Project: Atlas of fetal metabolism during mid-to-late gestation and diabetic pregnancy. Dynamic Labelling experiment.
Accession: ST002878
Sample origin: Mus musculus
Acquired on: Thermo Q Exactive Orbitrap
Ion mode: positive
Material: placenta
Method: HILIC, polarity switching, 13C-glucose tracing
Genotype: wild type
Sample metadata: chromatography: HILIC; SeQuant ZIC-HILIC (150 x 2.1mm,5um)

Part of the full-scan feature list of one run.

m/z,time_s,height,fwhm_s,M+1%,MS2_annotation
193.0355,499,1.5e5,26,-,
173.0207,499,1.3e5,22,-,
511.0954,502,3.8e5,16,15,
489.1133,506,3.0e6,22,16,Citicoline; C14H26N4O11P2 [M+H]+
357.1218,506,5.5e5,16,-,
109.0762,506,2.3e5,19,-,
245.1126,506,1.9e5,19,-,
276.1183,512,1.2e6,19,18,C10H18N3O6+
192.0321,512,9.2e5,26,-,
146.0268,512,5.1e5,26,14,C5H8NO2S+
195.0423,512,3.5e5,26,-,
205.0817,512,2.5e5,19,-,
148.0335,512,1.6e5,26,17,
212.0431,515,3.1e6,19,5,
204.0864,515,9.5e5,16,9,
608.0873,515,6.7e5,19,22,
138.0548,515,4.0e5,19,9,C7H8NO2+
112.0507,515,2.3e5,32,-,
630.0692,515,1.7e5,13,24,
428.0355,518,7.0e5,23,12,
231.0971,518,4.4e5,19,10,
324.0581,518,2.3e5,19,11,
615.1530,518,1.6e5,19,25,
191.0659,518,1.4e5,23,-,
353.0611,525,3.0e5,13,-,
104.0709,525,1.6e5,39,-,
749.1056,525,1.2e5,16,-,
309.1647,528,1.7e5,19,-,
235.0918,528,1.4e5,32,-,
234.1442,528,1.3e5,16,-,
262.1027,528,1.3e5,32,14,
234.0765,531,4.8e5,51,7,
203.0523,531,2.2e5,16,-,
232.1399,531,1.7e5,13,-,
204.1340,531,1.5e5,16,-,
142.0262,534,5.1e6,22,2,
283.0446,534,1.6e6,19,4,
424.0631,534,3.7e5,16,7,
164.0080,534,3.1e5,29,3,
353.1131,534,2.8e5,22,10,
305.0265,534,2.1e5,23,5,
565.0820,534,1.2e5,16,-,
276.1547,537,1.8e6,16,12,C11H21N3O5 [M+H]+
114.0914,537,3.5e5,19,8,
131.1178,537,3.5e5,10,11,
217.0813,537,1.3e5,19,10,
147.1125,537,1.2e5,19,-,
104.1072,541,1.7e6,10,5,
338.0753,547,1.8e5,20,8,
104.1036,551,2.8e5,10,-,
104.1072,554,4.5e7,16,5,
105.1042,554,1.6e5,16,-,
324.0581,557,2.0e5,19,11,
447.0662,557,1.3e5,16,15,
337.1707,564,1.6e5,16,33,
309.1646,567,1.6e5,20,33,
243.0258,567,1.5e5,26,13,
171.1125,570,4.4e5,33,-,C8H15N2O2+
684.2535,570,1.2e5,23,30,
508.0016,573,1.3e6,20,13,
484.1152,573,8.5e5,20,17,
405.0082,573,5.2e5,20,11,C9H15N2O12P2+
529.9836,573,1.7e5,20,14,
175.1438,577,8.6e5,16,8,C8H19N2O2+
291.1290,577,2.9e5,20,30,
212.0904,577,2.0e5,20,-,
364.0641,583,1.6e5,17,12,
261.0363,587,1.8e5,17,12,
427.0941,590,1.6e6,17,14,
242.6414,590,7.6e5,17,23,
449.0758,590,2.3e5,17,16,
283.0181,590,1.9e5,20,26,
98.9845,590,1.4e5,24,-,
203.1500,597,2.5e6,17,9,
277.1023,597,5.1e5,17,23,.gamma.-Glutamyl-L-glutamic Acid; C10H16N2O7 [M+H]+
206.1517,597,1.5e5,17,25,
276.1547,600,1.5e5,17,12,
112.0872,604,3.6e5,24,6,
301.1515,604,1.5e5,18,9,
309.1647,607,1.2e5,28,16,C12H25N2O7+
192.0499,607,1.2e5,21,-,
709.9325,614,2.4e5,27,4,
710.0759,614,2.1e5,27,-,
709.7894,614,1.8e5,27,10,
104.0709,614,1.7e5,84,-,C4H10NO2+
710.2190,614,1.7e5,27,-,
621.4425,614,1.4e5,20,-,
112.0872,624,1.8e5,77,-,
188.1153,624,1.6e5,17,21,
79.0217,628,4.0e5,167,-,
711.1248,628,2.9e5,17,27,
212.0947,631,1.5e7,30,8,C7H18NO4S+
613.1580,631,9.6e6,17,26,
307.0826,631,3.9e6,17,26,
635.1396,631,8.1e5,20,26,
171.1125,631,7.4e5,27,9,C8H15N2O2+
308.0809,631,2.3e5,17,32,
276.1951,631,2.1e5,479,19,C17H26NO2+
298.1867,631,1.8e5,17,18,
263.0868,631,1.5e5,17,9,
